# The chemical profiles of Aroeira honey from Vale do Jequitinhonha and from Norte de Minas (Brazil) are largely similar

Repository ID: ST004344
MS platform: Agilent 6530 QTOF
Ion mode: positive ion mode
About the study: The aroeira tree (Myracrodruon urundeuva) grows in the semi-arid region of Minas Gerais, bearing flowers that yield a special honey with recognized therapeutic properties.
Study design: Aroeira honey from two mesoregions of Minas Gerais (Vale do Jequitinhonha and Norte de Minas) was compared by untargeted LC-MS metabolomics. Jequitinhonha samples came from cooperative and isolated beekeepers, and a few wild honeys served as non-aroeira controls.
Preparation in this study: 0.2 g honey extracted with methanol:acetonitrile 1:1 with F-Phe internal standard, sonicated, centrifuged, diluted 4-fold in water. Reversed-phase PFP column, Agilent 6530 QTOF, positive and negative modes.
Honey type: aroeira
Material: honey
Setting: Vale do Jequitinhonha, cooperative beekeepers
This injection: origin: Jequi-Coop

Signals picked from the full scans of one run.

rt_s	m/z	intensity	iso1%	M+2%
428	501.156	1.4e3	-	-
428	243.121	4.0e3	-	-
428	107.049	2.4e3	-	-
429	265.024	1.5e3	-	-
429	151.087	1.3e3	-	-
429	175.919	1.2e3	-	-
429	303.146	1.1e3	-	-
429	365.110	1.1e3	-	-
429	273.182	1.0e3	-	-
429	108.049	1.0e3	-	-
429	309.096	2.6e3	-	-
429	123.098	1.5e3	-	-
429	446.203	1.3e3	-	-
429	512.374	9.8e2	-	-
429	316.987	9.4e2	-	-
430	276.123	3.2e3	32	-
430	123.100	1.2e3	-	-
431	145.076	1.3e3	-	-
431	107.075	1.5e3	-	-
431	365.106	1.4e3	-	-
432	107.072	1.6e3	-	-
432	345.110	1.2e3	-	-
432	100.934	1.7e3	-	-
432	299.114	1.3e3	-	-
432	268.145	1.1e3	-	-
433	120.908	1.5e3	-	-
434	176.071	1.5e3	-	-
434	391.189	1.1e3	-	-
434	285.153	2.3e3	26	-
434	127.073	1.2e3	-	-
435	173.107	2.1e3	-	-
435	140.999	1.1e3	-	-
435	136.061	9.6e2	-	-
435	289.095	1.3e3	-	-
435	223.065	1.2e3	-	-
435	151.112	9.7e2	-	-
436	123.117	2.2e3	-	-
436	309.057	1.9e3	-	-
436	109.102	1.6e3	-	-
436	311.139	1.0e3	-	-
436	169.123	1.0e3	-	-
436	238.109	9.6e2	-	-
436	141.004	1.4e3	-	-
437	149.059	2.6e3	-	-
437	149.077	1.8e3	-	-
437	133.052	1.7e3	-	-
437	194.118	2.5e3	-	-
437	117.059	2.0e3	-	-
437	192.103	1.7e3	-	-
438	382.148	1.8e3	-	-
438	180.086	1.8e3	-	-
438	166.086	1.5e3	-	-
438	137.964	1.4e3	-	-
438	154.974	1.2e3	-	-
438	132.044	1.2e3	-	-
438	185.111	1.5e3	-	-
438	123.100	1.1e3	-	-
438	225.124	9.5e2	-	-
439	365.134	1.2e3	-	-
439	208.133	1.1e3	-	-
439	160.074	2.4e3	-	-
439	339.104	1.4e3	-	-
439	414.271	1.2e3	-	-
439	191.119	1.1e3	-	-
440	150.042	1.7e3	-	-
440	405.169	1.3e3	-	-
440	311.135	9.6e2	-	-
440	101.039	3.3e3	-	-
440	128.143	3.1e3	-	-
440	109.045	3.0e3	-	-
440	111.060	2.7e3	-	-
440	117.057	2.7e3	-	-
440	315.157	2.1e3	-	-
440	137.062	1.3e3	-	-
440	139.109	1.0e3	-	-
440	108.080	1.0e3	-	-
441	167.050	3.7e3	-	-
441	263.126	3.2e3	-	-
441	123.059	2.5e3	-	-
441	152.980	1.6e3	-	-
441	142.087	1.4e3	-	-
441	153.091	4.3e3	-	-
441	223.131	1.4e3	-	-
441	134.895	1.3e3	-	-
441	135.080	1.0e3	-	-
441	222.023	9.8e2	-	-
442	389.178	1.8e3	-	-
442	222.112	1.4e3	-	-
442	273.185	9.8e2	-	-
443	247.110	1.7e3	-	-
443	127.023	9.7e2	-	-
444	138.963	1.6e3	-	-
444	247.107	1.5e3	-	-
444	258.168	1.5e3	-	-
444	509.178	1.3e3	-	-
444	166.961	1.2e3	-	-
444	134.943	1.2e3	-	-
444	243.941	9.4e2	-	-
444	216.977	1.0e3	-	-
445	311.132	1.1e3	-	-
